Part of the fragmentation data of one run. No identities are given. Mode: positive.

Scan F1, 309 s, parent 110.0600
Ion m/z, relative abundance
110.0598, 100
65.0387, 28
82.0646, 7
82.0371, 6

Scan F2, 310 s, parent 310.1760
Ion m/z, relative abundance
130.0502, 100
84.0446, 67
91.0544, 43
85.0288, 15
129.0655, 14
265.1165, 13
136.0755, 12
147.0768, 11
83.0601, 7
248.0900, 6
56.0499, 5
247.1078, 4
101.0704, 3

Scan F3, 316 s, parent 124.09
Ion m/z, relative abundance
124.0866, 100
96.0443, 16
83.0607, 15
82.9445, 9

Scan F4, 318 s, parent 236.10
Ion m/z, relative abundance
189.8800, 100
212.8981, 52
64.9276, 24
62.9291, 23
171.8695, 5

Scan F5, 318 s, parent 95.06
Ion m/z, relative abundance
53.9978, 100
54.0343, 61
95.0601, 20
67.0289, 3

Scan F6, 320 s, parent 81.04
Ion m/z, relative abundance
54.0343, 100
53.9978, 34

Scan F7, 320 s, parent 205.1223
Ion m/z, relative abundance
107.0488, 100
163.0752, 96
117.0701, 83
159.1173, 65
91.0543, 60
115.0538, 21
119.0856, 19
205.1217, 18
105.0704, 12
131.0860, 9
177.0914, 8
87.0441, 8
103.0546, 7
104.0621, 7
118.0775, 7
129.0696, 7
55.0547, 4
53.0389, 4

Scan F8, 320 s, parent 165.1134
Ion m/z, relative abundance
107.0602, 100
148.0866, 65
124.0865, 61
66.0339, 36
132.0678, 27
165.1130, 27
101.0791, 9
83.0607, 8
80.0498, 4
131.0604, 3
119.0362, 3

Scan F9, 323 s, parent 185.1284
Ion m/z, relative abundance
126.0916, 100
98.0602, 59
185.1291, 20
70.0651, 16
125.1077, 16
143.1184, 9
69.0336, 7
100.0756, 6

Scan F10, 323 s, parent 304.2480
Ion m/z, relative abundance
111.1165, 100
69.0701, 68
85.0287, 23
55.0544, 14
199.1685, 13
53.0024, 5
83.0851, 4
60.0810, 3

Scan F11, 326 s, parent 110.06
Ion m/z, relative abundance
110.0598, 100
65.0387, 34
87.6761, 5
95.4666, 5
73.1237, 5
59.3982, 4
63.4903, 4
54.0847, 4

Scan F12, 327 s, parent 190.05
Ion m/z, relative abundance
162.0548, 100
190.0508, 41
116.0496, 28
89.0390, 16
90.0548, 5
172.0965, 5
134.0611, 4
149.0230, 3

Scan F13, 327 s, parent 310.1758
Ion m/z, relative abundance
130.0502, 100
84.0446, 67
91.0544, 44
129.0656, 14
265.1166, 13
136.0756, 11
147.0768, 10
83.0601, 7
248.0909, 7
247.1087, 4
56.0500, 4
101.0715, 3

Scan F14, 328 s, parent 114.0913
Ion m/z, relative abundance
114.0912, 100
70.0651, 14
86.0599, 6
58.0291, 5
69.0700, 3
86.0711, 3
79.0539, 3
72.0811, 3
69.0335, 2
96.0810, 1
58.0655, 1
86.0961, 1
68.0497, 1
55.0547, 1
71.0686, 1
97.0648, 1

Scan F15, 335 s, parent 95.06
Ion m/z, relative abundance
53.9979, 100
54.0340, 53
95.0602, 44

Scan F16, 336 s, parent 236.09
Ion m/z, relative abundance
189.8800, 100
212.8980, 53
62.9290, 26
64.9276, 24
171.8694, 6

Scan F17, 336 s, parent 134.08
Ion m/z, relative abundance
74.0602, 100
56.0499, 68
72.0806, 48
110.4804, 4
70.1407, 4
54.1429, 4
51.6934, 4
50.5535, 4

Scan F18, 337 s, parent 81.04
Ion m/z, relative abundance
54.0343, 100
53.9979, 33

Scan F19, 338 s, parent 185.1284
Ion m/z, relative abundance
126.0917, 100
98.0602, 59
185.1291, 24
125.1077, 18
70.0651, 15
143.1187, 10
100.0758, 6
69.0337, 6

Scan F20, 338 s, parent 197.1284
Ion m/z, relative abundance
152.0708, 100
110.0598, 71
105.0335, 32
112.0759, 24
111.0443, 10
72.0445, 10
65.0387, 9
156.1020, 8
152.0340, 7
53.0390, 6
85.0115, 5
112.9736, 5

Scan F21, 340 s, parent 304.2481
Ion m/z, relative abundance
111.1165, 100
69.0701, 66
85.0286, 19
55.0544, 13
199.1685, 11
53.0023, 5
152.0713, 3

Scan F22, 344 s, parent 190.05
Ion m/z, relative abundance
162.0549, 100
190.0485, 54
116.0496, 24
89.0381, 17
172.0965, 7
134.0596, 4
90.0548, 4
76.0219, 3
148.8317, 3

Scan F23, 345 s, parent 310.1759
Ion m/z, relative abundance
130.0502, 100
84.0445, 71
91.0544, 44
265.1163, 13
136.0754, 13
129.0656, 13
147.0770, 10
248.0908, 8
83.0600, 7
247.1068, 5
56.0500, 4
101.0705, 4
85.0286, 3

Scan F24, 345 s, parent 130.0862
Ion m/z, relative abundance
112.0757, 100
84.0810, 63
130.0867, 56
84.0445, 40
58.0655, 18
57.0701, 11
67.0544, 8
71.0606, 7
74.0964, 6
95.0496, 5
94.0650, 5
73.0283, 4
67.0456, 4
52.9833, 4
56.0498, 3

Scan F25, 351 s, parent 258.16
Ion m/z, relative abundance
185.1028, 100
170.0799, 96
213.0983, 55
84.0554, 22
74.0965, 4
74.0711, 4
57.0452, 4

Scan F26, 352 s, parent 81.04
Ion m/z, relative abundance
54.0343, 100
53.9978, 42

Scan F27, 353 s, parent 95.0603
Ion m/z, relative abundance
53.9978, 100
54.0343, 71
95.0601, 36
68.0497, 7

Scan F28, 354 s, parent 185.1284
Ion m/z, relative abundance
126.0916, 100
98.0602, 59
185.1288, 32
125.1078, 19
70.0650, 12
143.1187, 9
69.0336, 7
100.0755, 5
170.0802, 5

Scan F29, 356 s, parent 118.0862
Ion m/z, relative abundance
58.0653, 100
76.0755, 74
100.0755, 63
118.0860, 19
72.0444, 13

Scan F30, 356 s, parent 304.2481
Ion m/z, relative abundance
111.1165, 100
69.0701, 71
55.0544, 13
199.1689, 11
85.0287, 6
53.0023, 6

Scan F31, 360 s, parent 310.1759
Ion m/z, relative abundance
130.0503, 100
84.0446, 70
91.0545, 46
136.0755, 13
129.0656, 13
265.1160, 12
147.0771, 9
83.0602, 8
248.0908, 7
85.0280, 5
56.0500, 4
247.1082, 4

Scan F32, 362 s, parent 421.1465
Ion m/z, relative abundance
421.1505, 100
245.1158, 52
403.1336, 11
311.1232, 4
341.1368, 3
406.2065, 2
275.8520, 2

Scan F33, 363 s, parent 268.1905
Ion m/z, relative abundance
98.9839, 100
130.0658, 17
89.0596, 5
57.0219, 4

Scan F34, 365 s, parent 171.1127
Ion m/z, relative abundance
125.1077, 100
171.1134, 71
72.0446, 20
84.0445, 11
57.0574, 11
84.0810, 10
89.0708, 9
55.0543, 8
130.0503, 8
108.0805, 6
83.0859, 4
112.0758, 3

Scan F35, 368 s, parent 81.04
Ion m/z, relative abundance
54.0344, 100
53.9979, 34

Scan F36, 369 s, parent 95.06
Ion m/z, relative abundance
53.9979, 100
54.0344, 74
95.0603, 32
68.0497, 3

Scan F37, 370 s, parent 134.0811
Ion m/z, relative abundance
74.0603, 100
56.0499, 67
72.0805, 24
134.0817, 7
88.0393, 6

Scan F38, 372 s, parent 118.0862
Ion m/z, relative abundance
58.0653, 100
76.0755, 57
100.0756, 52
118.0860, 28
72.0445, 11
59.0731, 4

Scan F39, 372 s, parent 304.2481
Ion m/z, relative abundance
111.1164, 100
69.0700, 75
55.0547, 12
199.1688, 12
53.0023, 6

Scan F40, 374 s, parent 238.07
Ion m/z, relative abundance
191.8782, 100
214.8947, 70
64.9275, 64
187.8831, 10
62.9293, 4
173.8682, 4

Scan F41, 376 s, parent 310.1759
Ion m/z, relative abundance
130.0502, 100
84.0445, 64
91.0544, 41
265.1161, 14
147.0767, 13
129.0654, 12
136.0755, 11
248.0903, 8
83.0601, 7
85.0280, 4
56.0499, 4
247.1081, 4

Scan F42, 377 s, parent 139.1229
Ion m/z, relative abundance
139.1230, 100
97.0757, 24
111.0920, 12
56.9651, 11
98.0961, 10
70.0655, 7

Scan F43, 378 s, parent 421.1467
Ion m/z, relative abundance
421.1501, 100
245.1152, 31
403.1315, 14
341.1366, 7
311.1281, 5
287.1234, 3
367.8998, 2
131.8552, 2
207.1594, 2
275.1447, 2
76.9769, 1

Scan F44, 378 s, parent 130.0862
Ion m/z, relative abundance
112.0755, 100
84.0810, 56
130.0864, 43
58.0655, 19
73.0283, 10
113.0602, 7
67.0544, 7
84.0444, 5
94.0649, 5
57.9900, 4
74.0964, 4

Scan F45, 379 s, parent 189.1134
Ion m/z, relative abundance
107.0604, 100
189.1127, 96
66.0341, 66
148.0872, 47
106.9040, 9
70.0649, 5

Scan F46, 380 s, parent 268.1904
Ion m/z, relative abundance
98.9839, 100
130.0657, 16
89.0596, 7
178.1647, 5
172.8808, 5
145.1007, 5
121.9808, 4
59.0494, 4
60.0108, 4
117.0702, 4

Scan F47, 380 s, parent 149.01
Ion m/z, relative abundance
125.9976, 100
62.9293, 43
149.0126, 13
73.0650, 9
121.9655, 6

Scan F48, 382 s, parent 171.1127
Ion m/z, relative abundance
125.1077, 100
171.1134, 74
72.0446, 24
84.0445, 13
89.0708, 11
84.0803, 10
57.0574, 9
112.0758, 9
130.0502, 7
55.0543, 3
100.1116, 3
83.0851, 3
108.0805, 3

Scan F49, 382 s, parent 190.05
Ion m/z, relative abundance
162.0547, 100
190.0488, 45
116.0498, 28
89.0389, 21
138.9165, 4
87.0188, 4
134.0596, 4
51.9759, 3

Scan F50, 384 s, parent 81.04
Ion m/z, relative abundance
54.0344, 100
53.9979, 37

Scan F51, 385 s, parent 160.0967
Ion m/z, relative abundance
160.0967, 100
98.0961, 85
142.0862, 65
98.0603, 50
100.0753, 35
86.0604, 17
70.0650, 16
69.0335, 9
124.0763, 9
72.0805, 6
101.0598, 5
127.0886, 4
53.0027, 3

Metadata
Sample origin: Homo sapiens
Acquired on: Q Exactive
Preparation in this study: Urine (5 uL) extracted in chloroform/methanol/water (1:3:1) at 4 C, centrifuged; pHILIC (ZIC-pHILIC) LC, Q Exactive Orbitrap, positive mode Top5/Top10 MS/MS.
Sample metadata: smoking: NonSmoker; clinical group: resistant hypertension patients; material: urine; method: pHILIC, Q Exactive, positive mode MS/MS; extract: chloroform/methanol/water (1:3:1)
Title: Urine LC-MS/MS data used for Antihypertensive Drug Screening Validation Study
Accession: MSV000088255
